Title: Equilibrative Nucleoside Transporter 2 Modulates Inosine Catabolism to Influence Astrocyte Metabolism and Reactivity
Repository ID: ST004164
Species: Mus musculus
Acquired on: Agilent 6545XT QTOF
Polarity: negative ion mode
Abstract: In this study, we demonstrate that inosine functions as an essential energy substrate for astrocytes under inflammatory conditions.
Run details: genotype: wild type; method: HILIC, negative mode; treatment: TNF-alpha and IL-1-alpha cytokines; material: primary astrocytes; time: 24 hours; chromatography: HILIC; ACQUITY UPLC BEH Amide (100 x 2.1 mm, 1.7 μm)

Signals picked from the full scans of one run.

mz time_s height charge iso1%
61.0 295 5.0e2 - -
346.1 300 2.5e3 - -
644.0 305 9.7e2 - -
606.1 306 8.8e3 1 12
662.1 306 1.0e3 - -
80.0 306 9.4e2 - -
97.0 307 7.1e3 - -
121.0 307 2.0e3 - -
540.1 307 6.2e2 - -
190.0 307 3.8e2 - -
333.1 309 2.0e3 - -
157.0 309 5.1e2 - -
136.9 311 4.0e2 - -
197.0 312 5.5e2 - -
77.0 312 4.2e3 1 8
173.0 312 1.3e3 - -
119.0 313 2.0e3 - -
154.9 313 1.3e3 - -
428.0 313 5.1e2 - -
487.1 313 7.5e2 - -
165.0 313 4.2e2 - -
323.0 314 4.4e3 1 11
97.0 314 5.6e2 - -
79.0 315 4.5e4 - -
146.0 315 3.5e3 1 11
210.0 315 1.5e3 - -
248.0 315 9.1e2 - -
190.0 315 8.8e2 - -
232.0 315 7.7e2 - -
63.0 315 4.3e2 - -
524.1 316 1.6e3 - -
77.0 316 1.5e3 - -
95.0 317 1.1e3 - -
85.0 317 2.5e3 - -
141.0 318 6.6e2 - -
136.9 318 4.0e2 - -
61.0 318 3.6e2 - -
154.9 318 1.3e3 - -
197.0 318 6.1e2 - -
445.1 319 1.6e3 - -
